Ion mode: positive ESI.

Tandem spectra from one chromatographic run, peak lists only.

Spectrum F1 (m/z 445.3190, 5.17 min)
```text
237.1759 <0.18>,
221.1400 <0.23>,
199.1566 <0.22>,
197.1404 <0.26>,
195.1255 <0.25>,
185.1398 <0.22>,
183.1229 <0.36>,
181.1056 <0.20>,
171.1236 <0.33>,
169.1062 <0.41>,
159.1225 <0.25>,
157.1077 <0.27>,
155.0903 <0.26>,
147.1212 <0.24>,
145.1072 <0.64>,
143.0891 <0.43>,
133.1087 <0.18>,
131.0918 <0.49>,
128.0692 <0.19>,
121.1068 <0.18>,
119.0884 <0.35>,
117.0745 <0.22>,
109.1069 <0.21>,
107.0889 <0.39>,
105.0737 <1.00>,
93.0743 <0.37>,
91.0576 <0.60>,
81.0727 <0.19>
```

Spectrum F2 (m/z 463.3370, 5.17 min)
```text
223.1511 <0.45>,
211.1558 <0.32>,
209.1359 <0.35>,
199.1550 <0.59>,
197.1379 <0.54>,
185.1400 <0.63>,
183.1246 <0.74>,
181.1063 <0.51>,
173.1388 <0.29>,
171.1240 <0.78>,
169.1089 <0.34>,
159.1247 <0.64>,
157.1072 <0.73>,
156.0986 <0.28>,
155.0900 <0.50>,
147.1207 <0.59>,
145.1069 <1.00>,
143.0921 <0.70>,
133.1065 <0.82>,
131.0905 <0.70>,
119.0899 <0.60>,
117.0754 <0.30>,
107.0902 <0.52>,
105.0751 <0.95>,
95.0896 <0.58>,
93.0739 <0.92>,
91.0575 <0.60>,
81.0757 <0.37>
```

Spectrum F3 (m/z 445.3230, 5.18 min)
```text
223.1541 <0.36>,
221.1443 <0.37>,
209.1401 <0.36>,
207.1243 <0.29>,
195.1226 <0.62>,
193.1052 <0.37>,
185.1402 <0.33>,
183.1224 <0.36>,
181.1061 <0.32>,
171.1215 <0.28>,
169.1056 <0.58>,
159.1231 <0.33>,
157.1064 <0.35>,
155.0892 <0.48>,
153.0671 <0.26>,
145.1071 <0.79>,
143.0915 <0.68>,
142.0848 <0.25>,
133.1053 <0.55>,
131.0913 <0.80>,
129.0761 <0.38>,
119.0907 <0.42>,
117.0743 <0.35>,
107.0890 <0.56>,
105.0755 <1.00>,
95.0899 <0.43>,
93.0733 <0.86>,
91.0584 <0.61>
```

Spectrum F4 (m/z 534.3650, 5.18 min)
```text
534.3660 <1.00>,
465.2443 <0.01>,
460.7941 <0.01>,
458.1477 <0.02>,
456.8111 <0.02>,
428.7953 <0.02>,
422.2814 <0.02>,
421.2861 <0.04>,
420.2883 <0.04>,
392.2733 <0.04>,
364.2510 <0.01>,
308.1304 <0.14>,
290.1261 <0.02>,
283.9662 <0.02>,
270.8008 <0.01>,
266.1146 <0.02>,
249.1011 <0.02>,
248.1048 <0.02>,
194.0480 <0.02>,
193.0908 <0.02>,
190.9668 <0.02>,
176.0146 <0.02>,
173.1118 <0.01>,
169.1080 <0.02>,
152.0353 <0.02>,
138.0782 <0.02>,
137.0737 <0.42>,
123.1164 <0.02>
```

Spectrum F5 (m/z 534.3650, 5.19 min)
```text
534.3653 <1.00>,
516.4277 <0.01>,
516.3770 <0.03>,
511.7809 <0.02>,
505.2867 <0.01>,
493.2446 <0.02>,
477.8010 <0.01>,
474.8207 <0.04>,
422.2917 <0.02>,
420.2985 <0.06>,
412.2698 <0.01>,
392.2825 <0.07>,
378.8428 <0.01>,
309.1415 <0.01>,
308.1381 <0.09>,
295.1833 <0.01>,
291.1400 <0.02>,
290.1207 <0.11>,
241.2984 <0.02>,
194.0519 <0.02>,
175.0955 <0.02>,
149.0363 <0.01>,
137.0737 <0.49>,
125.0286 <0.02>,
107.0863 <0.02>,
92.0689 <0.02>,
86.1000 <0.01>,
85.1033 <0.02>
```

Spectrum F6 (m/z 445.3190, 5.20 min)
```text
445.3216 <0.37>,
209.1404 <0.39>,
197.1383 <0.51>,
195.1251 <0.57>,
185.1403 <0.38>,
183.1231 <0.61>,
181.1084 <0.31>,
171.1212 <0.56>,
169.1068 <0.90>,
159.1245 <0.46>,
158.1113 <0.30>,
157.1059 <0.44>,
155.0894 <0.38>,
151.0785 <0.26>,
147.1241 <0.36>,
145.1065 <1.00>,
144.0945 <0.28>,
143.0897 <0.66>,
142.0854 <0.31>,
133.1059 <0.69>,
131.0913 <0.75>,
129.0742 <0.46>,
119.0904 <0.48>,
107.0902 <0.39>,
105.0742 <0.98>,
95.0913 <0.36>,
93.0739 <0.86>,
91.0574 <0.75>
```

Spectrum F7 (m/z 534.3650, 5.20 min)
```text
534.3652 <1.00>,
517.3429 <0.03>,
498.3581 <0.02>,
476.8201 <0.03>,
474.8093 <0.04>,
456.8162 <0.02>,
446.2465 <0.03>,
442.0436 <0.02>,
437.2963 <0.02>,
420.2759 <0.02>,
397.0471 <0.02>,
392.2921 <0.04>,
377.8317 <0.02>,
352.1625 <0.02>,
343.2042 <0.02>,
322.1586 <0.03>,
308.1440 <0.11>,
308.1240 <0.08>,
292.2380 <0.02>,
290.1160 <0.05>,
253.1446 <0.02>,
253.1020 <0.02>,
252.1572 <0.02>,
152.0366 <0.02>,
147.0612 <0.03>,
138.0744 <0.02>,
137.0746 <0.33>,
113.0271 <0.02>
```

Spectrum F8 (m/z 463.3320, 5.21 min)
```text
225.1711 <0.27>,
221.1390 <0.29>,
211.1545 <0.48>,
209.1393 <0.35>,
197.1375 <0.51>,
195.1229 <0.38>,
183.1232 <0.53>,
181.1066 <0.35>,
171.1245 <0.49>,
169.1078 <0.51>,
159.1234 <0.48>,
158.1188 <0.27>,
157.1059 <0.40>,
155.0899 <0.34>,
145.1037 <1.00>,
143.0923 <0.48>,
141.0706 <0.30>,
133.1071 <0.45>,
131.0905 <0.55>,
129.0764 <0.30>,
121.1090 <0.27>,
119.0901 <0.46>,
107.0910 <0.40>,
105.0755 <0.49>,
95.0892 <0.43>,
93.0734 <0.98>,
91.0582 <0.49>,
79.0586 <0.29>
```

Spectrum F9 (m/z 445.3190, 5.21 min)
```text
237.1719 <0.35>,
235.1539 <0.23>,
219.1213 <0.28>,
211.1556 <0.24>,
209.1405 <0.22>,
195.1248 <0.35>,
183.1211 <0.45>,
181.1086 <0.24>,
173.1406 <0.32>,
171.1220 <0.26>,
169.1062 <0.48>,
167.0907 <0.32>,
157.1081 <0.34>,
155.0914 <0.48>,
147.1224 <0.40>,
145.1050 <1.00>,
143.0889 <0.65>,
133.1057 <0.69>,
131.0904 <0.79>,
129.0726 <0.29>,
121.1092 <0.25>,
119.0907 <0.53>,
117.0763 <0.33>,
107.0913 <0.39>,
105.0741 <0.70>,
95.0888 <0.37>,
93.0728 <0.74>,
91.0591 <0.56>
```

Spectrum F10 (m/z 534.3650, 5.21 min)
```text
534.3669 <1.00>,
516.3492 <0.02>,
474.8096 <0.05>,
474.2290 <0.03>,
458.8063 <0.04>,
457.3700 <0.03>,
421.2953 <0.02>,
420.2843 <0.08>,
392.2887 <0.06>,
390.2257 <0.02>,
389.7769 <0.03>,
309.1298 <0.05>,
308.1310 <0.15>,
290.1139 <0.11>,
286.2584 <0.04>,
275.2055 <0.02>,
248.1052 <0.02>,
238.1505 <0.02>,
194.0379 <0.02>,
176.1566 <0.02>,
161.0737 <0.02>,
153.0448 <0.04>,
139.0451 <0.02>,
137.0730 <0.61>,
125.0227 <0.04>,
124.0837 <0.03>,
95.0533 <0.02>,
91.0576 <0.03>
```

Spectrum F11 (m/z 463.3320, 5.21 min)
```text
223.1566 <0.48>,
209.1418 <0.37>,
199.1557 <0.37>,
197.1380 <0.45>,
195.1211 <0.41>,
187.1552 <0.28>,
185.1385 <0.59>,
184.1270 <0.31>,
183.1218 <0.59>,
171.1241 <0.78>,
169.1044 <0.43>,
159.1223 <0.36>,
157.1056 <0.49>,
156.0964 <0.44>,
155.0915 <0.38>,
147.1215 <0.41>,
145.1059 <1.00>,
143.0886 <0.68>,
133.1046 <0.52>,
131.0895 <0.62>,
129.0751 <0.33>,
119.0908 <0.69>,
113.0651 <0.32>,
107.0907 <0.35>,
105.0755 <0.91>,
95.0886 <0.56>,
93.0733 <0.60>,
79.0573 <0.28>
```

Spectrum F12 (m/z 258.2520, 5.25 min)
```text
256.1265 <0.06>,
256.1119 <0.04>,
255.1037 <0.06>,
241.2494 <0.04>,
240.2453 <0.15>,
233.2908 <0.04>,
231.2615 <0.04>,
230.2580 <1.00>,
219.1089 <0.04>,
213.2527 <0.12>,
212.2462 <0.25>,
189.0720 <0.04>,
186.0829 <0.07>,
156.0805 <0.04>,
155.0965 <0.04>,
131.0923 <0.07>,
124.9738 <0.04>,
118.9244 <0.04>,
117.0665 <0.04>,
107.0602 <0.04>,
107.0512 <0.04>,
92.0621 <0.04>,
74.0522 <0.04>,
73.0533 <0.04>,
72.0477 <0.72>,
71.0916 <0.26>,
71.0851 <0.06>,
57.0699 <0.08>
```

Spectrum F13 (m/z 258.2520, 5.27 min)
```text
241.2673 <0.05>,
241.2266 <0.06>,
240.2384 <0.28>,
231.2658 <0.06>,
231.2581 <0.28>,
231.2450 <0.30>,
230.2527 <1.00>,
219.1284 <0.05>,
218.9422 <0.16>,
214.0441 <0.05>,
213.2495 <0.12>,
212.2433 <0.49>,
202.8993 <0.06>,
200.9286 <0.07>,
188.0269 <0.05>,
180.9245 <0.09>,
168.0808 <0.08>,
157.9583 <0.05>,
156.9646 <0.07>,
144.1001 <0.06>,
136.9290 <0.17>,
120.9598 <0.05>,
118.9258 <0.05>,
115.0613 <0.06>,
109.9723 <0.05>,
108.0707 <0.05>,
100.1197 <0.06>,
55.0314 <0.09>
```

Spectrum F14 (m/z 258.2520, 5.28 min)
```text
256.1013 <0.16>,
241.2392 <0.07>,
240.2386 <0.26>,
230.2555 <0.80>,
229.1066 <0.10>,
218.9465 <0.05>,
215.1214 <0.04>,
213.2338 <0.15>,
212.2464 <0.38>,
203.0588 <0.04>,
200.9328 <0.12>,
182.0913 <0.05>,
172.0851 <0.04>,
170.1595 <0.05>,
141.1099 <0.05>,
134.1018 <0.04>,
131.0623 <0.07>,
129.0814 <0.04>,
128.0713 <0.08>,
122.9503 <0.04>,
111.1253 <0.04>,
102.0948 <0.06>,
91.0672 <0.05>,
85.1037 <0.20>,
77.0486 <0.05>,
72.0498 <1.00>,
71.0898 <0.29>,
62.0567 <0.16>
```

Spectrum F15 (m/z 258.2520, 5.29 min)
```text
256.1023 <0.06>,
241.2455 <0.14>,
240.2419 <1.00>,
231.2661 <0.08>,
230.2565 <0.77>,
228.2470 <0.06>,
227.0770 <0.06>,
212.2450 <0.45>,
206.0650 <0.18>,
203.1102 <0.06>,
202.0829 <0.06>,
198.9409 <0.15>,
191.0882 <0.06>,
182.9150 <0.06>,
174.0649 <0.06>,
157.1085 <0.17>,
153.0759 <0.06>,
141.9693 <0.07>,
137.1090 <0.08>,
136.9288 <0.06>,
129.0755 <0.06>,
119.0945 <0.06>,
116.0604 <0.08>,
107.0510 <0.08>,
103.0576 <0.06>
```

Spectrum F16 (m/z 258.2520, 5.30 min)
```text
242.2467 <0.06>,
241.2396 <0.16>,
240.2400 <0.34>,
231.2592 <0.24>,
230.2554 <0.48>,
230.2437 <0.10>,
220.9282 <0.08>,
213.2543 <0.17>,
212.2424 <0.28>,
204.1054 <0.09>,
204.0719 <0.14>,
203.0866 <0.18>,
202.0811 <0.07>,
200.9419 <0.17>,
200.9344 <0.07>,
200.9241 <0.05>,
187.0297 <0.06>,
138.9555 <0.06>,
136.9426 <0.06>,
119.0891 <0.08>,
118.1277 <0.07>,
106.0753 <0.17>,
85.1061 <0.09>,
73.0518 <0.05>,
73.0329 <0.07>,
72.0483 <1.00>,
71.0904 <0.21>,
57.0736 <0.05>
```

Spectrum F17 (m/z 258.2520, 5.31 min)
```text
256.1064 <0.06>,
255.0912 <0.05>,
242.2546 <0.04>,
241.2472 <0.12>,
240.2418 <0.16>,
234.1270 <0.12>,
231.2619 <0.16>,
230.2540 <1.00>,
229.1082 <0.11>,
213.2487 <0.04>,
212.2473 <0.48>,
202.9139 <0.06>,
198.9305 <0.14>,
182.9214 <0.04>,
174.1012 <0.04>,
168.0969 <0.07>,
156.9676 <0.04>,
154.0719 <0.04>,
141.0820 <0.07>,
140.0555 <0.09>,
138.9561 <0.14>,
136.9335 <0.04>,
136.1315 <0.04>,
131.1034 <0.05>,
131.0616 <0.06>,
130.9348 <0.05>,
112.1197 <0.05>,
105.0775 <0.06>
```

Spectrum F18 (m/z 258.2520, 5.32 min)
```text
242.2422 <0.03>,
240.2333 <0.11>,
232.0779 <0.03>,
231.2538 <0.05>,
230.2815 <0.03>,
230.2565 <1.00>,
213.2642 <0.04>,
212.2478 <0.15>,
204.1407 <0.03>,
200.9334 <0.11>,
198.9303 <0.03>,
182.9239 <0.03>,
173.0203 <0.04>,
167.0828 <0.06>,
157.1097 <0.03>,
156.9616 <0.04>,
152.0732 <0.05>,
118.9271 <0.07>,
109.0807 <0.03>,
85.1049 <0.11>,
83.0908 <0.04>,
73.0511 <0.03>,
72.0489 <0.61>,
71.0914 <0.03>,
71.0838 <0.03>,
69.0756 <0.03>,
62.0620 <0.03>,
57.0779 <0.03>
```

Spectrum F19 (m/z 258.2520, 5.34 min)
```text
242.1019 <0.09>,
240.2367 <0.86>,
231.2603 <0.12>,
230.2549 <1.00>,
227.8806 <0.12>,
218.9465 <0.06>,
212.2463 <0.72>,
205.1432 <0.07>,
204.1821 <0.06>,
202.0828 <0.16>,
200.9253 <0.06>,
198.9412 <0.05>,
189.1220 <0.06>,
188.1111 <0.11>,
178.0882 <0.08>,
165.0766 <0.05>,
146.0610 <0.07>,
143.0909 <0.06>,
139.9851 <0.10>,
139.9679 <0.05>,
133.0203 <0.06>,
131.0827 <0.05>,
122.1036 <0.05>,
121.0576 <0.06>,
120.1049 <0.06>,
118.9208 <0.05>,
115.0542 <0.08>,
109.1147 <0.08>
```

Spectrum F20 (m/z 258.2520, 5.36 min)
```text
240.2376 <0.50>,
231.2574 <0.11>,
230.2575 <1.00>,
212.2491 <0.62>,
204.1451 <0.25>,
188.0318 <0.10>,
184.0943 <0.05>,
182.1131 <0.06>,
163.1493 <0.05>,
156.9672 <0.10>,
154.0795 <0.05>,
148.0809 <0.06>,
142.0838 <0.05>,
133.8873 <0.12>,
132.0927 <0.06>,
119.0915 <0.05>,
118.9241 <0.09>,
108.0981 <0.05>,
106.0663 <0.07>,
105.0702 <0.04>,
97.1048 <0.05>,
85.1034 <0.06>,
83.0680 <0.13>,
73.0559 <0.05>,
72.1047 <0.05>,
72.0485 <0.65>,
71.0901 <0.43>,
67.0600 <0.04>
```

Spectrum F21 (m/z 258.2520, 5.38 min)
```text
240.2450 <0.50>,
230.2537 <0.60>,
222.9814 <0.10>,
213.2547 <0.05>,
213.0293 <0.05>,
212.2499 <0.24>,
188.1118 <0.11>,
185.1182 <0.05>,
184.0284 <0.07>,
180.9263 <0.05>,
145.1084 <0.05>,
144.0092 <0.05>,
141.0661 <0.10>,
132.1396 <0.06>,
123.9594 <0.11>,
118.9264 <0.08>,
116.9428 <0.05>,
107.0890 <0.14>,
105.0770 <0.05>,
103.0562 <0.06>,
85.1077 <0.09>,
83.0907 <0.05>,
73.0525 <0.05>,
72.0928 <0.09>,
72.0486 <1.00>,
71.0932 <0.05>,
71.0875 <0.05>,
62.0604 <0.06>
```

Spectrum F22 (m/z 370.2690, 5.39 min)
```text
337.1339 <0.07>,
329.1655 <0.08>,
324.3211 <0.07>,
288.8667 <0.11>,
287.8659 <0.25>,
271.8453 <0.14>,
270.8526 <0.23>,
256.9416 <0.08>,
254.9587 <0.07>,
225.0365 <0.07>,
197.1366 <0.07>,
147.1209 <0.08>,
141.9896 <0.10>,
138.1417 <0.08>,
137.0442 <0.07>,
130.0556 <0.12>,
129.0719 <0.18>,
111.0841 <0.16>,
109.1152 <0.07>,
109.1039 <0.21>,
107.0835 <0.11>,
105.0779 <0.07>,
102.0597 <0.22>,
95.0907 <0.16>,
94.0545 <0.07>,
84.0486 <1.00>,
83.0872 <0.12>,
83.0611 <0.07>
```

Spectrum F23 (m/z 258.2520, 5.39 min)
```text
241.2454 <0.28>,
240.2425 <0.24>,
240.2297 <0.08>,
240.0206 <0.07>,
230.2567 <1.00>,
227.0885 <0.10>,
225.9194 <0.21>,
223.1279 <0.07>,
213.2572 <0.07>,
213.2457 <0.11>,
212.2463 <0.56>,
182.0180 <0.07>,
174.1021 <0.08>,
162.1092 <0.07>,
144.1015 <0.12>,
143.0822 <0.06>,
140.0566 <0.43>,
138.9592 <0.15>,
135.0131 <0.07>,
132.9182 <0.07>,
128.1142 <0.14>,
117.0698 <0.13>,
88.9828 <0.06>,
85.1059 <0.17>,
73.0332 <0.12>,
72.0478 <0.98>,
71.0891 <0.35>,
62.0629 <0.27>
```

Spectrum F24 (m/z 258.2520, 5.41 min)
```text
241.0968 <0.05>,
240.2398 <0.37>,
231.2499 <0.05>,
231.0907 <0.05>,
230.2552 <1.00>,
213.2479 <0.07>,
212.2450 <0.37>,
202.0829 <0.05>,
198.9371 <0.05>,
194.1033 <0.07>,
183.1249 <0.06>,
180.9341 <0.24>,
168.0273 <0.05>,
145.0151 <0.08>,
140.0569 <0.06>,
138.9569 <0.07>,
136.9347 <0.10>,
118.9195 <0.07>,
112.0846 <0.07>,
95.0872 <0.05>,
91.0603 <0.05>,
86.0646 <0.10>,
85.1058 <0.11>,
73.0483 <0.07>,
72.0490 <0.77>,
71.0879 <0.21>,
71.0791 <0.07>,
57.0729 <0.06>
```

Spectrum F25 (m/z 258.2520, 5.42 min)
```text
241.2455 <0.05>,
240.2370 <0.32>,
231.2627 <0.10>,
230.2574 <0.70>,
215.0874 <0.09>,
213.1507 <0.05>,
212.2450 <0.40>,
198.9361 <0.05>,
189.1156 <0.06>,
184.0277 <0.07>,
182.9141 <0.06>,
169.0984 <0.06>,
168.0816 <0.05>,
160.0794 <0.06>,
157.1002 <0.10>,
155.0060 <0.07>,
140.0543 <0.18>,
135.0180 <0.08>,
126.0515 <0.19>,
121.0582 <0.07>,
91.0571 <0.11>,
86.1047 <0.05>,
85.1020 <0.05>,
81.0402 <0.05>,
73.0541 <0.09>,
72.0472 <1.00>,
71.0891 <0.15>,
57.0721 <0.06>
```

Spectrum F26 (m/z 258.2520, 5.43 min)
```text
258.2504 <0.03>,
240.2345 <0.28>,
231.2580 <0.19>,
230.2549 <0.57>,
226.0906 <0.05>,
224.1729 <0.06>,
213.2494 <0.07>,
212.2625 <0.06>,
212.2541 <0.05>,
212.2404 <0.18>,
188.1077 <0.05>,
188.0298 <0.04>,
184.0332 <0.04>,
171.1201 <0.03>,
157.0199 <0.05>,
155.0886 <0.05>,
140.0576 <0.07>,
138.9554 <0.04>,
124.9585 <0.04>,
91.0549 <0.03>,
90.0587 <0.04>,
86.1104 <0.04>,
86.0623 <0.16>,
85.1059 <0.03>,
72.0484 <1.00>,
71.0882 <0.04>,
62.0630 <0.07>,
57.0758 <0.04>
```

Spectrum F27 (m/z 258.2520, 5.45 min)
```text
241.2535 <0.07>,
240.2453 <0.15>,
231.2736 <0.07>,
231.2611 <0.13>,
230.2551 <1.00>,
227.1598 <0.10>,
213.2377 <0.06>,
212.2418 <0.32>,
202.0866 <0.11>,
189.0628 <0.09>,
184.0260 <0.14>,
179.0963 <0.06>,
143.0925 <0.06>,
143.0796 <0.06>,
140.0533 <0.24>,
137.9735 <0.07>,
118.9251 <0.15>,
113.0415 <0.10>,
107.0642 <0.06>,
93.0712 <0.07>,
91.0595 <0.06>,
87.0625 <0.28>,
85.1136 <0.07>,
85.1060 <0.11>,
83.0930 <0.06>,
73.0543 <0.11>,
72.0487 <0.71>,
57.0752 <0.05>
```

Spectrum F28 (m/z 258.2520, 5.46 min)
```text
240.2935 <0.09>,
240.2373 <0.69>,
230.2566 <1.00>,
228.1019 <0.04>,
227.1553 <0.10>,
214.2446 <0.08>,
213.2496 <0.18>,
212.2428 <0.45>,
200.9358 <0.04>,
198.9356 <0.04>,
198.1091 <0.05>,
184.9231 <0.04>,
182.9275 <0.04>,
140.0564 <0.16>,
136.9314 <0.04>,
121.1059 <0.04>,
118.9236 <0.08>,
98.0092 <0.04>,
97.1088 <0.04>,
91.0612 <0.05>,
86.1116 <0.05>,
86.0660 <0.04>,
85.0981 <0.04>,
73.0323 <0.09>,
72.0717 <0.04>,
72.0487 <0.65>,
71.0885 <0.32>,
57.0709 <0.07>
```

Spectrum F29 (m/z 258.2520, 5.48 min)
```text
246.1554 <0.03>,
242.1001 <0.03>,
241.2421 <0.03>,
240.2404 <0.37>,
232.2679 <0.03>,
231.2743 <0.04>,
230.2563 <1.00>,
228.2395 <0.03>,
227.1602 <0.03>,
218.1161 <0.03>,
212.2380 <0.49>,
209.1433 <0.03>,
198.9427 <0.04>,
193.9088 <0.03>,
185.0210 <0.03>,
184.0393 <0.03>,
181.9243 <0.07>,
168.0527 <0.03>,
167.0923 <0.03>,
157.1117 <0.05>,
141.0575 <0.06>,
140.0513 <0.14>,
137.9717 <0.05>,
85.1043 <0.09>,
72.9998 <0.03>,
72.0483 <0.50>,
71.0918 <0.15>,
57.0760 <0.05>
```

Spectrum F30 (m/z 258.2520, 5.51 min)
```text
240.2479 <0.25>,
240.2288 <0.30>,
231.2617 <0.10>,
231.2474 <0.17>,
230.2540 <0.20>,
212.2466 <0.45>,
200.9704 <0.19>,
200.9336 <0.17>,
184.0293 <0.09>,
156.0785 <0.08>,
154.9762 <0.09>,
154.0813 <0.16>,
145.0397 <0.16>,
141.0841 <0.11>,
141.0745 <0.08>,
141.0552 <0.24>,
140.0635 <0.10>,
140.0549 <0.13>,
118.9281 <0.09>,
108.0589 <0.13>,
102.9493 <0.09>,
102.0206 <0.13>,
97.0928 <0.08>,
86.0633 <0.18>,
85.1094 <0.09>,
72.0485 <1.00>,
71.0920 <0.17>,
57.0739 <0.09>
```

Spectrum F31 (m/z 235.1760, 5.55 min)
```text
218.9112 <0.18>,
207.1269 <0.08>,
200.9166 <0.08>,
194.1212 <0.12>,
193.9398 <0.10>,
180.1119 <0.08>,
179.1140 <1.00>,
176.0731 <0.08>,
175.9248 <0.09>,
165.0729 <0.13>,
154.9074 <0.24>,
152.0698 <0.10>,
149.9105 <0.22>,
149.1008 <0.10>,
135.0918 <0.08>,
134.9107 <0.08>,
134.8941 <0.21>,
133.9191 <0.14>,
132.9123 <0.10>,
130.9151 <0.09>,
123.0484 <0.28>,
121.0698 <0.13>,
109.1067 <0.11>,
107.0546 <0.26>,
105.0757 <0.11>,
95.0527 <0.44>,
91.0567 <0.12>,
81.0678 <0.10>
```

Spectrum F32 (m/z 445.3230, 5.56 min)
```text
237.1654 <0.24>,
211.1570 <0.24>,
209.1387 <0.39>,
199.1542 <0.27>,
197.1424 <0.25>,
195.1244 <0.34>,
185.1419 <0.39>,
183.1223 <0.36>,
171.1242 <0.27>,
169.1077 <0.53>,
167.0894 <0.29>,
159.1200 <0.24>,
157.1066 <0.41>,
155.0895 <0.53>,
145.1058 <0.77>,
143.0906 <0.61>,
141.0770 <0.23>,
133.1065 <0.52>,
131.0918 <0.74>,
129.0758 <0.30>,
119.0908 <0.55>,
117.0767 <0.24>,
107.0895 <0.28>,
105.0742 <1.00>,
95.0900 <0.45>,
93.0719 <0.52>,
91.0583 <0.46>,
79.0583 <0.30>
```

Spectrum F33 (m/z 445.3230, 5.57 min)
```text
211.1557 <0.21>,
209.1407 <0.30>,
207.1262 <0.23>,
197.1411 <0.25>,
195.1233 <0.33>,
183.1234 <0.36>,
181.1062 <0.31>,
171.1244 <0.24>,
169.1068 <0.38>,
167.0869 <0.22>,
159.1211 <0.33>,
157.1063 <0.46>,
155.0896 <0.40>,
147.1249 <0.22>,
145.1062 <0.83>,
143.0915 <0.60>,
133.1066 <0.39>,
131.0922 <0.38>,
128.0694 <0.22>,
121.1067 <0.27>,
119.0910 <0.53>,
117.0765 <0.30>,
107.0904 <0.40>,
105.0746 <0.86>,
95.0889 <0.51>,
93.0732 <1.00>,
91.0586 <0.66>,
79.0574 <0.21>
```

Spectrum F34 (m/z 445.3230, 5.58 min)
```text
235.1538 <0.23>,
223.1541 <0.23>,
209.1413 <0.36>,
197.1371 <0.32>,
195.1231 <0.44>,
193.1072 <0.23>,
183.1242 <0.43>,
181.1085 <0.27>,
173.1396 <0.25>,
171.1228 <0.52>,
169.1079 <0.59>,
167.0914 <0.27>,
159.1238 <0.35>,
155.0922 <0.24>,
147.1207 <0.44>,
145.1065 <0.93>,
143.0919 <0.55>,
133.1067 <0.24>,
131.0911 <0.71>,
129.0759 <0.38>,
119.0890 <0.73>,
117.0750 <0.32>,
107.0893 <0.42>,
105.0735 <1.00>,
95.0906 <0.34>,
93.0741 <0.82>,
91.0586 <0.91>,
79.0589 <0.38>
```

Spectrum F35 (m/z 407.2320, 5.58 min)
```text
407.2290 <1.00>,
401.2715 <0.06>,
366.8346 <0.11>,
334.2819 <0.06>,
310.1594 <0.07>,
306.8642 <0.09>,
278.9078 <0.06>,
264.9865 <0.09>,
259.1161 <0.06>,
239.0827 <0.06>,
235.1535 <0.12>,
227.2262 <0.06>,
227.1029 <0.08>,
214.1780 <0.06>,
195.1190 <0.06>,
187.9086 <0.06>,
173.1327 <0.09>,
169.9713 <0.06>,
165.0607 <0.10>,
155.0903 <0.07>,
145.1073 <0.13>,
119.0901 <0.07>,
117.0534 <0.11>,
95.0906 <0.07>,
91.0578 <0.15>,
84.0468 <0.06>,
79.0568 <0.06>,
69.0744 <0.06>
```

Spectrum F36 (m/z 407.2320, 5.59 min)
```text
407.2314 <1.00>,
349.1507 <0.08>,
348.2628 <0.05>,
307.1331 <0.06>,
307.0971 <0.05>,
304.8775 <0.05>,
299.1914 <0.06>,
274.1845 <0.06>,
261.9283 <0.06>,
245.1409 <0.11>,
241.0905 <0.05>,
237.1801 <0.05>,
224.9648 <0.05>,
224.1522 <0.05>,
220.0852 <0.05>,
214.0977 <0.05>,
213.1014 <0.08>,
205.9248 <0.06>,
197.1371 <0.05>,
154.0793 <0.06>,
145.0697 <0.08>,
140.0087 <0.05>,
139.9699 <0.05>,
137.1049 <0.10>,
121.1091 <0.05>,
120.9850 <0.05>,
119.0939 <0.06>,
111.0508 <0.05>
```

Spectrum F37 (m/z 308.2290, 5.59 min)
```text
292.3612 <0.01>,
268.9210 <0.02>,
250.9058 <0.05>,
245.9018 <0.03>,
228.8936 <0.04>,
228.0716 <0.01>,
227.8924 <0.25>,
225.8928 <0.01>,
211.8824 <0.04>,
210.8844 <0.13>,
210.2288 <0.01>,
209.9856 <0.02>,
209.8811 <1.00>,
208.9090 <0.01>,
207.8847 <0.02>,
192.8754 <0.05>,
181.1045 <0.01>,
156.1064 <0.01>,
142.0827 <0.01>
```

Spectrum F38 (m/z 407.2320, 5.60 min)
```text
407.2301 <1.00>,
351.8191 <0.06>,
338.8661 <0.10>,
326.8008 <0.05>,
321.9273 <0.05>,
311.1325 <0.08>,
307.1830 <0.13>,
282.1183 <0.05>,
252.0418 <0.06>,
249.1331 <0.05>,
240.1313 <0.13>,
224.0100 <0.05>,
221.1033 <0.15>,
213.0988 <0.07>,
185.1354 <0.08>,
172.0855 <0.08>,
158.0976 <0.05>,
154.0655 <0.09>,
149.0708 <0.05>,
135.9851 <0.05>,
133.1094 <0.05>,
121.1013 <0.08>,
120.0528 <0.08>,
114.0825 <0.06>,
105.0786 <0.06>,
93.0739 <0.10>,
78.0337 <0.06>,
73.0123 <0.13>
```

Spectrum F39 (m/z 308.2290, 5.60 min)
```text
267.1570 <0.01>,
251.9077 <0.01>,
250.9072 <0.03>,
245.9043 <0.01>,
229.8884 <0.01>,
228.8900 <0.04>,
227.8923 <0.31>,
226.8846 <0.01>,
225.9027 <0.02>,
211.8687 <0.02>,
210.8819 <0.18>,
209.8810 <1.00>,
208.8874 <0.02>,
207.8861 <0.04>,
198.9352 <0.01>,
192.8769 <0.01>,
184.1194 <0.02>,
182.1218 <0.01>,
129.0781 <0.01>,
121.1057 <0.02>,
86.0643 <0.04>
```

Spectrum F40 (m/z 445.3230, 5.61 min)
```text
223.1546 <0.35>,
221.1381 <0.28>,
207.1240 <0.31>,
197.1406 <0.46>,
185.1389 <0.38>,
183.1224 <0.48>,
182.1143 <0.29>,
181.1067 <0.46>,
179.0910 <0.33>,
173.1359 <0.28>,
171.1241 <0.37>,
169.1058 <0.26>,
159.1228 <0.45>,
157.1101 <0.46>,
155.0900 <0.41>,
147.1240 <0.30>,
145.1065 <0.98>,
143.0904 <0.45>,
133.1049 <0.32>,
131.0916 <0.56>,
129.0736 <0.34>,
119.0921 <0.57>,
117.0734 <0.57>,
107.0909 <0.42>,
105.0734 <1.00>,
93.0750 <0.82>,
91.0580 <0.60>,
81.0736 <0.27>
```

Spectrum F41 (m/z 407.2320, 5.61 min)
```text
407.2289 <1.00>,
356.8818 <0.04>,
346.2372 <0.06>,
338.8626 <0.10>,
321.3230 <0.04>,
305.1133 <0.04>,
282.1631 <0.04>,
281.1981 <0.06>,
262.8193 <0.04>,
260.0997 <0.05>,
257.1290 <0.11>,
250.9089 <0.04>,
241.0944 <0.04>,
239.0213 <0.08>,
236.0031 <0.05>,
224.1050 <0.04>,
213.0982 <0.04>,
201.0361 <0.04>,
170.1046 <0.04>,
168.0802 <0.05>,
162.0940 <0.04>,
153.1284 <0.07>,
153.0722 <0.05>,
151.0379 <0.04>,
142.0795 <0.04>,
134.1038 <0.04>,
121.0684 <0.08>,
93.0774 <0.04>
```

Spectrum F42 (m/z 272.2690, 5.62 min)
```text
254.2658 <0.05>,
240.0194 <0.09>,
232.2675 <0.02>,
231.2560 <0.18>,
230.2555 <1.00>,
224.0402 <0.02>,
222.0665 <0.02>,
213.2462 <0.04>,
212.2446 <0.36>,
210.0072 <0.02>,
203.0921 <0.04>,
201.1656 <0.02>,
189.1318 <0.02>,
189.0743 <0.03>,
187.0335 <0.02>,
183.0153 <0.02>,
178.0755 <0.02>,
159.0906 <0.02>,
150.9313 <0.02>,
140.0574 <0.03>,
105.0764 <0.02>,
95.0956 <0.04>,
87.0487 <0.09>,
86.0582 <0.05>,
85.1034 <0.03>,
71.0895 <0.03>,
62.0621 <0.02>,
61.9838 <0.04>
```

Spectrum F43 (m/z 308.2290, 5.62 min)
```text
265.2754 <0.01>,
250.9079 <0.03>,
245.8988 <0.03>,
232.2582 <0.01>,
229.8857 <0.01>,
228.9098 <0.02>,
228.9005 <0.01>,
228.8893 <0.03>,
227.8912 <0.27>,
226.9077 <0.01>,
225.9005 <0.01>,
216.1935 <0.01>,
211.8835 <0.06>,
211.1577 <0.02>,
210.8839 <0.12>,
209.8813 <1.00>,
207.8830 <0.07>,
192.8746 <0.02>,
173.1160 <0.01>,
127.0641 <0.02>,
93.0737 <0.04>,
86.0611 <0.01>,
77.0441 <0.02>
```

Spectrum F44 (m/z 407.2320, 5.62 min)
```text
381.1450 <0.53>,
350.1327 <0.60>,
343.8788 <0.69>,
335.3552 <0.47>,
326.1261 <0.47>,
289.9807 <0.43>,
271.1736 <0.50>,
266.9816 <0.43>,
261.1818 <0.45>,
251.0480 <0.91>,
243.0974 <0.47>,
240.7758 <0.64>,
222.1349 <0.57>,
215.0743 <1.00>,
213.1045 <0.55>,
210.1220 <0.43>,
208.1257 <0.47>,
192.1505 <0.98>,
192.0641 <0.45>,
188.1153 <0.52>,
179.1216 <0.93>,
172.1163 <0.52>,
122.9947 <0.55>,
113.0809 <0.76>,
107.1005 <0.79>,
107.0793 <0.53>,
105.0775 <0.45>,
69.0000 <0.41>
```

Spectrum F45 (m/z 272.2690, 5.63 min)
```text
254.2539 <0.07>,
240.0142 <0.02>,
230.2568 <1.00>,
216.9510 <0.02>,
213.2612 <0.02>,
212.2470 <0.31>,
199.0875 <0.02>,
198.0692 <0.02>,
195.1240 <0.02>,
191.9456 <0.02>,
183.9034 <0.02>,
179.0990 <0.08>,
173.0927 <0.02>,
171.1186 <0.02>,
171.0850 <0.02>,
152.0570 <0.04>,
149.9304 <0.02>,
147.9185 <0.02>,
144.0092 <0.02>,
141.0808 <0.02>,
132.9086 <0.02>,
131.9210 <0.03>,
130.0320 <0.02>,
117.0765 <0.08>,
87.0491 <0.14>,
85.1031 <0.05>,
72.0902 <0.02>,
71.0883 <0.07>
```

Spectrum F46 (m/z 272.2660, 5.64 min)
```text
254.2549 <0.02>,
231.2568 <0.26>,
230.2534 <1.00>,
228.1678 <0.03>,
216.1166 <0.02>,
213.2482 <0.04>,
212.2458 <0.13>,
212.0224 <0.04>,
203.0927 <0.02>,
184.0541 <0.03>,
184.0324 <0.03>,
181.0752 <0.02>,
172.0917 <0.02>,
172.0423 <0.02>,
172.0146 <0.02>,
148.9157 <0.03>,
148.0882 <0.02>,
146.0922 <0.02>,
140.0556 <0.03>,
131.9222 <0.04>,
131.0765 <0.02>,
128.9147 <0.02>,
87.0433 <0.06>,
86.0630 <0.03>,
85.1087 <0.02>,
81.0737 <0.05>,
66.0372 <0.02>,
57.0761 <0.02>
```

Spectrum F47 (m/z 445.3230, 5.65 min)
```text
235.1595 <0.26>,
223.1562 <0.27>,
221.1372 <0.27>,
211.1563 <0.23>,
207.1260 <0.27>,
197.1381 <0.43>,
195.1220 <0.38>,
183.1219 <0.41>,
181.1070 <0.24>,
179.0896 <0.26>,
171.1237 <0.31>,
169.1073 <0.44>,
159.1233 <0.34>,
157.1061 <0.32>,
155.0889 <0.41>,
147.1233 <0.24>,
145.1070 <0.98>,
143.0908 <0.46>,
133.1056 <0.50>,
131.0917 <0.66>,
129.0757 <0.32>,
119.0904 <0.58>,
117.0754 <0.40>,
107.0904 <0.42>,
105.0748 <1.00>,
95.0893 <0.38>,
93.0746 <0.63>,
91.0576 <0.83>
```

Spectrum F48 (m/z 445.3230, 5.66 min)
```text
249.1731 <0.30>,
223.1595 <0.30>,
211.1529 <0.26>,
209.1401 <0.26>,
197.1390 <0.50>,
195.1240 <0.40>,
185.1405 <0.33>,
183.1241 <0.65>,
182.1193 <0.28>,
173.1379 <0.36>,
171.1233 <0.40>,
169.1061 <0.44>,
159.1210 <0.27>,
157.1048 <0.34>,
155.0921 <0.58>,
145.1060 <1.00>,
143.0892 <0.63>,
141.0758 <0.26>,
133.1050 <0.45>,
131.0900 <0.79>,
129.0751 <0.30>,
119.0905 <0.80>,
117.0747 <0.55>,
107.0882 <0.35>,
105.0753 <0.85>,
95.0916 <0.44>,
93.0746 <0.73>,
91.0582 <0.93>
```

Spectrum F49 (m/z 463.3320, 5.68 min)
```text
347.8254 <0.45>,
239.1840 <0.34>,
223.1557 <0.52>,
211.1508 <0.39>,
199.1546 <0.49>,
197.1421 <0.74>,
187.1550 <0.37>,
185.1378 <0.64>,
183.1225 <1.00>,
171.1228 <0.93>,
159.1225 <0.44>,
157.1049 <0.69>,
156.0983 <0.47>,
155.0921 <0.65>,
145.1094 <0.90>,
143.0884 <0.63>,
133.1066 <0.75>,
131.0898 <0.52>,
121.1060 <0.53>,
119.0897 <0.80>,
117.0756 <0.87>,
107.0906 <0.96>,
105.0753 <0.63>,
95.0912 <0.60>,
93.0748 <0.76>,
91.0579 <0.62>,
81.0750 <0.38>,
79.0581 <0.43>
```

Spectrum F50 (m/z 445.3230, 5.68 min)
```text
445.3201 <0.31>,
261.1692 <0.38>,
235.1587 <0.41>,
209.1410 <0.31>,
207.1224 <0.36>,
199.1561 <0.36>,
197.1413 <0.50>,
196.1263 <0.31>,
195.1205 <0.46>,
183.1230 <0.50>,
181.1041 <0.38>,
169.1091 <0.41>,
159.1216 <0.29>,
157.1049 <0.50>,
155.0908 <0.33>,
145.1073 <0.89>,
143.0895 <0.52>,
142.0871 <0.30>,
133.1056 <0.29>,
131.0889 <0.70>,
129.0763 <0.34>,
119.0886 <0.62>,
117.0720 <0.55>,
107.0905 <0.62>,
105.0758 <1.00>,
93.0747 <0.80>,
91.0582 <0.56>,
79.0593 <0.34>
```

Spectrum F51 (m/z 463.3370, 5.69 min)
```text
209.1391 <0.24>,
199.1552 <0.30>,
197.1389 <0.65>,
195.1237 <0.35>,
183.1247 <0.82>,
182.1109 <0.28>,
171.1232 <0.50>,
159.1234 <0.52>,
157.1053 <0.32>,
156.0978 <0.27>,
155.0915 <0.50>,
147.1233 <0.34>,
145.1065 <0.64>,
143.0925 <0.46>,
135.1234 <0.25>,
133.1054 <0.58>,
131.0902 <0.56>,
129.0767 <0.27>,
121.1069 <0.44>,
119.0901 <0.82>,
117.0751 <0.54>,
115.0540 <0.34>,
107.0894 <0.62>,
105.0742 <1.00>,
95.0904 <0.38>,
93.0741 <0.70>,
91.0572 <0.61>,
81.0759 <0.32>
```
